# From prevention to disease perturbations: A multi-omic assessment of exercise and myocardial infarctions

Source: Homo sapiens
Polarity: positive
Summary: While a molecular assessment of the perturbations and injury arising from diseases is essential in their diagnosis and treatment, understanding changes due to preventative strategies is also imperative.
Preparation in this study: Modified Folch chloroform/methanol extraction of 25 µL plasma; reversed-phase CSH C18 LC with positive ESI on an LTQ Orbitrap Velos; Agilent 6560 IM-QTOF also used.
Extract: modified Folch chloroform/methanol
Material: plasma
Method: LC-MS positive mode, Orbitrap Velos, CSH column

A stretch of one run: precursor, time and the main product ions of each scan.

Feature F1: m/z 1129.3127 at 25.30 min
mass = [267.028, 281.019, 282.021, 283.023, 324.953, 340.995, 341.977, 343.039, 355.065, 356.167, 357.084, 429.068, 430.075, 431.065, 503.091, 504.106, 505.170, 1113.297]
rel = [20, 40, 13, 11, 13, 40, 14, 13, 97, 50, 33, 100, 58, 54, 26, 16, 15, 20]

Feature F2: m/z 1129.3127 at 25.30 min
mass = [266.980, 281.041, 282.003, 284.931, 299.042, 325.008, 325.977, 341.010, 342.017, 355.046, 356.029, 429.048, 430.080, 503.033, 504.178, 578.172, 1096.125, 1112.156]
rel = [14, 30, 11, 4, 6, 9, 4, 38, 13, 86, 40, 100, 57, 22, 19, 4, 5, 16]

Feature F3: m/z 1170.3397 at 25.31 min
mass = [866.603, 919.777, 999.042, 1035.541, 1117.470, 1119.753, 1127.142, 1128.599, 1132.689, 1140.628, 1148.629, 1152.973, 1155.583, 1158.550, 1162.372, 1164.425]
rel = [91, 69, 30, 26, 23, 24, 100, 61, 87, 85, 20, 52, 38, 39, 35, 38]

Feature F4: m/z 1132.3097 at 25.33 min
mass = [281.035, 282.095, 341.031, 342.039, 343.065, 355.070, 356.181, 357.079, 358.107, 429.093, 430.098, 431.074, 432.098, 433.091, 504.159, 505.083, 506.078, 1115.341]
rel = [31, 20, 33, 24, 24, 90, 62, 83, 23, 78, 93, 100, 41, 24, 27, 32, 18, 18]

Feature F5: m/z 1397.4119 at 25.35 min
mass = [904.288, 1052.372, 1053.303, 1125.290, 1126.297, 1127.269, 1346.437, 1347.745, 1348.497, 1349.334]
rel = [2, 2, 3, 3, 8, 8, 4, 37, 100, 97]

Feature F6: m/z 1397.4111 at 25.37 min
mass = [1051.469, 1052.369, 1125.334, 1126.297, 1345.608, 1346.673, 1347.513, 1348.334]
rel = [3, 3, 7, 9, 3, 14, 60, 100]

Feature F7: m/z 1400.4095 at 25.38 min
mass = [1054.282, 1126.592, 1127.291, 1128.260, 1129.190, 1348.454, 1349.726, 1350.527, 1351.250]
rel = [3, 2, 2, 4, 8, 2, 22, 49, 100]

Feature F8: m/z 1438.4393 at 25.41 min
mass = [845.579, 1158.174, 1173.547, 1189.006, 1275.192, 1368.472, 1370.932, 1371.683, 1377.751, 1380.164, 1382.324, 1386.402, 1390.868, 1397.405, 1401.820, 1421.293, 1421.946, 1426.666]
rel = [18, 28, 60, 32, 26, 32, 100, 25, 23, 26, 42, 41, 85, 32, 33, 40, 22, 20]

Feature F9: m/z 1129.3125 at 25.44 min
mass = [266.994, 281.078, 282.059, 283.127, 325.023, 341.122, 342.135, 343.086, 355.136, 356.084, 357.093, 429.093, 430.058, 431.079, 503.137, 504.159, 505.133, 1113.216]
rel = [17, 30, 11, 9, 11, 32, 9, 16, 94, 39, 31, 100, 44, 48, 28, 18, 18, 22]

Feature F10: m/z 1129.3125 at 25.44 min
mass = [267.039, 281.105, 282.042, 299.161, 324.956, 341.053, 341.983, 355.059, 356.078, 359.081, 429.082, 430.064, 503.137, 504.132, 577.248, 578.220, 1096.128, 1112.300]
rel = [14, 36, 10, 8, 11, 39, 16, 100, 49, 9, 100, 68, 31, 22, 9, 7, 12, 18]

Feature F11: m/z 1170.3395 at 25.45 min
mass = [503.188, 652.742, 884.295, 1015.897, 1056.061, 1115.906, 1119.497, 1126.470, 1132.327, 1133.223, 1137.549, 1144.811, 1145.711, 1146.425, 1152.472, 1153.917, 1155.063, 1158.704]
rel = [31, 31, 14, 27, 44, 15, 29, 16, 20, 50, 15, 47, 51, 16, 48, 100, 22, 31]

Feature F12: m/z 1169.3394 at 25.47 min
mass = [1036.691, 1081.909, 1113.527, 1114.784, 1115.628, 1120.635, 1123.872, 1129.465, 1140.378, 1141.465, 1145.024, 1146.687, 1148.584, 1152.824, 1157.487, 1162.673, 1163.637, 1169.345]
rel = [24, 8, 12, 23, 12, 15, 12, 17, 12, 16, 31, 11, 21, 23, 15, 16, 14, 100]

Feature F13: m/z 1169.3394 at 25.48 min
mass = [656.435, 815.458, 1078.705, 1109.920, 1113.746, 1115.863, 1124.543, 1127.199, 1130.653, 1133.998, 1137.687, 1139.398, 1150.905, 1151.872, 1155.352, 1159.499, 1162.464, 1163.565]
rel = [32, 30, 34, 41, 63, 30, 52, 100, 26, 30, 27, 49, 48, 100, 30, 46, 54, 29]

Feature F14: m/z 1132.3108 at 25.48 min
mass = [280.942, 282.100, 282.997, 341.033, 342.133, 343.102, 355.098, 356.010, 357.078, 429.004, 430.157, 431.192, 432.089, 433.123, 503.048, 505.077, 1099.039, 1115.314]
rel = [36, 19, 19, 24, 17, 30, 67, 50, 76, 69, 60, 100, 47, 19, 18, 21, 18, 18]

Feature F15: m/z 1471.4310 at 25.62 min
mass = [134.043, 149.044, 149.062, 163.060, 188.168, 207.068, 223.064, 237.079, 238.080, 239.076, 281.049, 312.099, 1101.632, 1102.659, 1188.087, 1304.071, 1336.692, 1418.015]
rel = [3, 6, 3, 6, 4, 12, 12, 100, 16, 8, 4, 4, 3, 5, 4, 4, 4, 3]

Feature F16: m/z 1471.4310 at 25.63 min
mass = [1126.281, 1127.285, 1199.588, 1200.348, 1201.293, 1420.707, 1421.652, 1422.391, 1423.285]
rel = [2, 2, 3, 8, 7, 4, 37, 100, 87]

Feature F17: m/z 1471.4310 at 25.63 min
mass = [149.046, 163.060, 207.030, 207.068, 221.084, 223.063, 225.042, 237.079, 238.080, 281.048, 299.062, 311.097, 626.866]
rel = [3, 5, 5, 12, 3, 9, 4, 100, 13, 3, 3, 6, 2]

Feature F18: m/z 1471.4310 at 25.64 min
mass = [903.264, 977.118, 978.214, 1125.224, 1126.231, 1198.590, 1199.339, 1200.321, 1420.488, 1421.332, 1422.218]
rel = [3, 4, 2, 4, 4, 2, 9, 10, 27, 90, 100]

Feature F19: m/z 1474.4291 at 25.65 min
mass = [1128.283, 1201.416, 1202.353, 1203.380, 1422.373, 1423.570, 1424.321, 1425.255]
rel = [2, 3, 7, 2, 5, 33, 100, 34]

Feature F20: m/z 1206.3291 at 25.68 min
mass = [281.213, 282.056, 283.054, 341.001, 343.024, 355.069, 356.107, 357.068, 429.119, 430.111, 431.122, 432.104, 433.137, 503.102, 504.246, 505.121, 506.134, 1189.375]
rel = [56, 19, 24, 36, 29, 72, 48, 49, 83, 68, 100, 41, 24, 29, 28, 59, 22, 22]

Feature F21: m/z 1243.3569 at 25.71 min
mass = [889.040, 1111.923, 1186.935, 1204.544, 1214.527, 1220.740, 1222.683, 1224.974, 1226.055]
rel = [12, 16, 13, 9, 15, 27, 70, 100, 95]

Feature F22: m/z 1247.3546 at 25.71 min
mass = [541.333, 728.953, 898.655, 937.192, 1151.964, 1192.834, 1206.141, 1208.000, 1208.785, 1210.403, 1214.969, 1226.556, 1228.959, 1231.646, 1232.393, 1234.478, 1235.535]
rel = [28, 64, 82, 21, 42, 44, 32, 100, 65, 52, 67, 38, 27, 50, 68, 57, 98]

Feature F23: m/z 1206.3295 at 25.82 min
mass = [281.048, 282.048, 283.136, 341.111, 342.014, 343.092, 355.122, 356.198, 357.041, 429.068, 430.066, 431.176, 432.088, 503.143, 504.120, 505.081, 506.105, 507.149]
rel = [57, 35, 32, 38, 25, 42, 80, 44, 56, 82, 69, 100, 41, 38, 33, 63, 26, 20]

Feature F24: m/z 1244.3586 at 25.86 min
mass = [465.558, 1029.946, 1112.738, 1156.271, 1160.407, 1188.619, 1199.454, 1200.762, 1208.847, 1209.993, 1212.856, 1214.442, 1216.881, 1225.044, 1226.885, 1227.939, 1230.601, 1236.996]
rel = [12, 18, 9, 10, 9, 8, 16, 12, 23, 27, 8, 11, 10, 8, 100, 78, 10, 8]

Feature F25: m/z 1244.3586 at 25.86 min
mass = [815.451, 932.632, 1082.387, 1111.212, 1111.959, 1112.699, 1124.436, 1154.289, 1186.253, 1189.234, 1208.976, 1211.964, 1213.875, 1215.753, 1217.128, 1226.102, 1227.049, 1236.033]
rel = [6, 4, 5, 6, 12, 7, 5, 6, 8, 6, 7, 4, 12, 6, 4, 100, 40, 6]

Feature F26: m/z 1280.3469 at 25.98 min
mass = [281.047, 282.077, 282.983, 326.953, 340.987, 342.045, 342.990, 355.072, 356.028, 357.137, 358.055, 429.108, 430.040, 431.033, 432.070, 503.142, 504.120, 505.104]
rel = [35, 28, 25, 23, 37, 23, 30, 100, 79, 89, 26, 61, 77, 72, 29, 39, 23, 50]

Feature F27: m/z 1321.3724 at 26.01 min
mass = [433.404, 497.256, 818.938, 917.395, 1047.239, 1174.086, 1260.695, 1261.386, 1265.747, 1267.714, 1276.541, 1280.244, 1287.278, 1293.616, 1295.695, 1302.752, 1304.531, 1312.371]
rel = [54, 29, 20, 83, 62, 30, 35, 14, 14, 100, 47, 57, 36, 64, 25, 30, 46, 50]

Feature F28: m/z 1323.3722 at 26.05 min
mass = [829.858, 947.771, 1052.124, 1067.714, 1068.938, 1082.195, 1147.056, 1266.039, 1268.811, 1274.414, 1280.550, 1281.676, 1287.014, 1304.094, 1305.111, 1306.150, 1306.753, 1308.704]
rel = [17, 21, 23, 25, 18, 17, 19, 18, 22, 100, 30, 31, 50, 25, 33, 45, 17, 47]

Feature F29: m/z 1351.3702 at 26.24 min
mass = [147.065, 149.045, 207.032, 221.084, 225.043, 239.095, 266.999, 281.051, 282.052, 285.009, 299.061, 326.965, 341.017, 342.016, 355.070, 359.027, 400.982, 415.036]
rel = [33, 48, 35, 82, 45, 19, 28, 100, 19, 32, 38, 13, 71, 17, 62, 30, 22, 15]

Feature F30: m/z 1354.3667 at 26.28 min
mass = [281.094, 327.018, 341.039, 342.096, 343.069, 355.140, 356.093, 357.072, 358.092, 429.066, 430.117, 431.073, 431.996, 503.187, 504.200, 505.128, 506.228, 1320.411]
rel = [32, 15, 40, 20, 25, 100, 65, 55, 15, 87, 66, 70, 38, 36, 31, 37, 18, 19]

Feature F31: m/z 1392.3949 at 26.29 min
mass = [1324.520, 1333.549, 1338.750, 1359.477, 1362.188, 1374.227, 1375.905, 1385.397]
rel = [32, 49, 26, 17, 32, 100, 63, 40]

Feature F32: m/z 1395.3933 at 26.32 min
mass = [460.142, 1052.281, 1095.893, 1307.038, 1310.757, 1326.610, 1330.346, 1336.115, 1337.344, 1341.618, 1349.361, 1351.208, 1352.589, 1354.834, 1358.979, 1368.531, 1375.639, 1377.450]
rel = [19, 33, 27, 27, 24, 42, 15, 32, 18, 100, 25, 74, 45, 27, 13, 38, 13, 89]

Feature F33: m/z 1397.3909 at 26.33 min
mass = [549.509, 896.826, 926.681, 1145.074, 1145.853, 1308.994, 1328.702, 1332.521, 1337.641, 1348.431, 1354.536, 1355.595, 1356.206, 1360.652, 1370.419, 1378.055, 1378.696, 1387.580]
rel = [13, 28, 22, 31, 23, 29, 13, 15, 22, 100, 18, 11, 15, 25, 18, 31, 15, 16]

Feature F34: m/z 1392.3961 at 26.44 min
mass = [1001.172, 1006.864, 1164.313, 1260.450, 1297.275, 1308.666, 1324.411, 1326.049, 1327.889, 1332.947, 1341.802, 1342.581, 1343.937, 1350.749, 1357.669, 1374.900, 1376.126, 1379.856]
rel = [15, 14, 13, 20, 14, 32, 17, 21, 37, 12, 17, 17, 16, 15, 19, 100, 63, 16]

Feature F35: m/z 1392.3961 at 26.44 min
mass = [682.540, 902.178, 1105.272, 1225.032, 1232.904, 1275.847, 1297.052, 1326.960, 1332.205, 1340.794, 1344.281, 1345.026, 1356.135, 1360.766, 1371.306, 1374.012, 1375.036, 1381.298]
rel = [21, 14, 18, 11, 15, 14, 17, 38, 27, 17, 13, 17, 66, 12, 12, 50, 100, 16]

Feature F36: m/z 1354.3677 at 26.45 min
mass = [281.131, 282.037, 282.993, 341.012, 342.048, 343.070, 355.044, 356.009, 357.035, 358.118, 417.097, 429.029, 430.087, 431.087, 432.143, 503.081, 504.088, 505.076]
rel = [25, 18, 15, 44, 26, 24, 100, 52, 74, 21, 16, 75, 90, 94, 21, 28, 37, 36]

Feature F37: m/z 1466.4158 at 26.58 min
mass = [1021.848, 1302.294, 1305.792, 1381.701, 1399.450, 1407.536, 1409.381, 1416.331, 1417.560, 1418.333, 1424.398, 1430.637, 1437.644, 1441.716, 1443.535, 1444.135, 1450.120, 1455.700]
rel = [18, 49, 20, 21, 91, 27, 29, 30, 18, 36, 16, 72, 52, 23, 100, 60, 60, 50]

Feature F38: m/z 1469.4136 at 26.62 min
mass = [607.366, 893.877, 1380.068, 1397.789, 1402.813, 1409.025, 1410.003, 1412.553, 1415.263, 1425.022, 1431.942, 1434.370, 1436.198, 1445.285, 1448.303, 1449.180, 1452.110, 1459.055]
rel = [24, 41, 25, 11, 100, 61, 24, 36, 50, 15, 43, 37, 24, 30, 51, 17, 84, 18]

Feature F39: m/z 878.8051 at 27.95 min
mass = [577.941, 578.671, 579.402, 580.357, 604.045, 604.671, 605.375, 606.374, 860.900, 861.808]
rel = [58, 100, 33, 4, 47, 49, 25, 3, 12, 6]

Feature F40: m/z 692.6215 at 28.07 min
mass = [203.257, 234.219, 286.322, 301.315, 302.291, 323.177, 369.385, 370.401, 371.390, 407.458, 413.271, 414.353, 632.667, 634.371, 657.727, 673.661, 674.592, 675.543]
rel = [3, 4, 5, 7, 5, 7, 66, 100, 43, 6, 11, 22, 3, 4, 7, 8, 35, 83]

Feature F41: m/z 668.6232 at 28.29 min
mass = [369.389, 370.331, 371.320, 650.651, 651.660]
rel = [41, 100, 69, 3, 11]

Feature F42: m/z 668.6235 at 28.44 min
mass = [243.158, 283.322, 311.349, 369.373, 370.329, 371.372, 415.104, 584.846, 588.263, 596.669, 610.604, 633.559, 638.505, 650.033, 650.730, 651.682, 659.999, 668.622]
rel = [4, 11, 12, 43, 100, 88, 3, 3, 3, 3, 4, 3, 3, 4, 16, 15, 7, 75]

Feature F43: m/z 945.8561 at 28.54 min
mass = [601.546, 602.608, 603.714, 604.567, 644.765, 645.637, 646.790, 647.658, 648.714, 674.020, 884.882, 885.888, 887.049, 887.987, 926.923, 927.895, 928.991, 945.847]
rel = [38, 47, 25, 13, 9, 60, 44, 48, 20, 9, 92, 81, 19, 15, 51, 96, 44, 100]

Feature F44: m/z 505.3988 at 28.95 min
mass = [121.083, 253.087, 355.189, 380.285, 387.206, 445.283, 446.368, 447.318, 449.262, 459.501, 469.387, 470.278, 482.844, 486.712, 487.446, 488.354, 496.912, 497.549]
rel = [11, 12, 11, 11, 11, 57, 18, 26, 16, 12, 34, 11, 9, 16, 76, 42, 100, 52]

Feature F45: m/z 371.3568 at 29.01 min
mass = [147.173, 149.196, 161.208, 162.197, 175.178, 189.211, 190.208, 204.213, 216.206, 230.220, 234.225, 243.229, 244.220, 258.221, 259.238, 260.267, 274.250, 288.259]
rel = [34, 30, 43, 38, 31, 32, 35, 37, 42, 33, 41, 52, 100, 68, 30, 71, 57, 65]

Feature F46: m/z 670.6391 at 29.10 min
mass = [301.240, 303.256, 369.317, 370.449, 414.762, 542.173, 555.457, 570.469, 610.396, 611.397, 612.396, 628.188, 634.562, 635.386, 641.280, 652.503, 653.520, 660.922]
rel = [10, 65, 16, 30, 7, 7, 8, 13, 8, 11, 23, 7, 20, 15, 16, 60, 100, 11]

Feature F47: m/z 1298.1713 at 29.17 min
mass = [102.927, 144.109, 186.949, 209.233, 238.002, 258.147, 288.155, 350.006, 386.043, 391.982, 471.959, 829.380, 834.336, 836.379, 893.756, 1054.140, 1130.439, 1245.748]
rel = [89, 90, 71, 70, 75, 76, 72, 76, 79, 80, 68, 74, 73, 84, 71, 76, 100, 79]

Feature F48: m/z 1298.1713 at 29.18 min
mass = [918.017, 1043.837, 1044.841, 1046.054, 1086.819, 1165.841, 1196.794, 1213.168, 1237.986, 1239.554, 1241.172, 1243.967, 1267.022, 1279.077, 1280.151, 1280.989, 1282.127]
rel = [23, 36, 50, 40, 20, 26, 19, 30, 35, 21, 26, 30, 39, 88, 100, 91, 56]

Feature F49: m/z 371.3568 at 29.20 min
mass = [135.078, 136.080, 147.122, 161.103, 162.148, 176.137, 190.181, 204.145, 216.167, 230.166, 234.241, 243.192, 244.204, 258.242, 259.235, 260.273, 274.268, 288.275]
rel = [56, 37, 38, 43, 52, 37, 44, 43, 47, 38, 53, 50, 100, 71, 47, 75, 52, 58]

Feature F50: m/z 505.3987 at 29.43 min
mass = [253.108, 283.067, 351.268, 387.105, 409.076, 419.101, 423.275, 430.902, 445.217, 446.350, 447.164, 463.104, 477.372, 486.368, 487.396, 488.444, 496.943, 505.403]
rel = [8, 9, 6, 12, 11, 8, 9, 9, 31, 9, 36, 10, 6, 7, 39, 16, 100, 89]

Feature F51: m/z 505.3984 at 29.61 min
mass = [253.003, 329.316, 343.234, 371.139, 378.197, 387.324, 420.023, 420.981, 444.972, 445.837, 447.064, 448.083, 469.138, 486.410, 487.381, 488.383, 496.814, 497.472]
rel = [12, 7, 7, 7, 7, 7, 11, 14, 23, 11, 25, 9, 14, 7, 46, 25, 100, 24]

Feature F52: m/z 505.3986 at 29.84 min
mass = [253.023, 329.298, 363.095, 387.102, 389.111, 417.508, 419.298, 420.913, 445.270, 446.150, 447.227, 461.251, 462.365, 469.528, 477.431, 487.442, 488.371, 497.084]
rel = [13, 8, 9, 13, 14, 8, 8, 18, 39, 17, 21, 10, 11, 13, 8, 61, 43, 100]

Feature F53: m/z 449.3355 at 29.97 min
mass = [99.136, 141.140, 142.143, 149.066, 289.074, 290.155, 291.120, 307.218, 308.183, 309.166, 364.788, 389.187, 391.658, 393.035, 405.018, 431.332, 432.198, 449.332]
rel = [22, 100, 69, 10, 30, 91, 94, 7, 24, 36, 7, 21, 7, 9, 7, 30, 8, 92]

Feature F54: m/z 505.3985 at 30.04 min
mass = [253.083, 329.291, 388.985, 393.144, 417.199, 420.116, 423.034, 437.263, 445.088, 446.056, 447.061, 447.825, 463.001, 485.563, 487.342, 488.377, 496.773, 497.431]
rel = [16, 19, 14, 17, 14, 17, 12, 12, 33, 25, 62, 9, 8, 13, 51, 38, 100, 43]

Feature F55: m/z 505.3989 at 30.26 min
mass = [251.212, 269.081, 273.992, 363.158, 388.989, 391.247, 421.026, 445.181, 446.364, 447.287, 460.157, 462.232, 463.271, 469.270, 487.342, 488.430, 496.912, 497.577]
rel = [5, 5, 10, 6, 10, 9, 7, 34, 15, 25, 5, 7, 8, 5, 57, 13, 100, 12]

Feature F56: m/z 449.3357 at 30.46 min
mass = [85.041, 99.077, 141.121, 142.105, 143.148, 289.117, 290.095, 291.153, 307.228, 308.182, 309.297, 332.909, 363.917, 389.173, 390.762, 393.013, 431.287, 432.282]
rel = [48, 22, 100, 86, 25, 45, 98, 92, 14, 31, 28, 13, 12, 17, 16, 14, 38, 13]

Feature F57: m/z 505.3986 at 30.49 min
mass = [174.145, 282.260, 329.259, 365.074, 387.247, 420.993, 422.994, 432.054, 445.244, 447.098, 448.212, 461.312, 467.131, 469.293, 487.448, 488.357, 496.382, 497.113]
rel = [10, 10, 22, 10, 15, 21, 8, 8, 27, 52, 9, 15, 11, 15, 52, 23, 19, 100]

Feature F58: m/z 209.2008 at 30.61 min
mass = [100.137, 139.107, 149.016, 152.171, 153.189, 167.003, 182.183, 189.842, 191.053]
rel = [7, 26, 100, 3, 4, 56, 30, 3, 83]

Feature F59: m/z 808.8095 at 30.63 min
mass = [311.247, 325.273, 339.311, 353.350, 367.364, 381.313, 395.393, 409.495, 423.421, 424.085, 437.535, 451.427, 465.482, 479.503, 507.524, 521.596, 535.606, 790.729]
rel = [16, 7, 57, 14, 52, 9, 55, 6, 98, 5, 5, 75, 15, 100, 84, 18, 31, 9]

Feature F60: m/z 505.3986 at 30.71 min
mass = [329.290, 349.185, 385.063, 387.175, 389.465, 419.476, 420.312, 421.005, 423.123, 445.215, 446.076, 447.102, 461.123, 469.314, 487.374, 488.319, 496.032, 497.004]
rel = [13, 17, 18, 22, 21, 13, 23, 19, 21, 35, 30, 89, 14, 23, 53, 56, 13, 100]
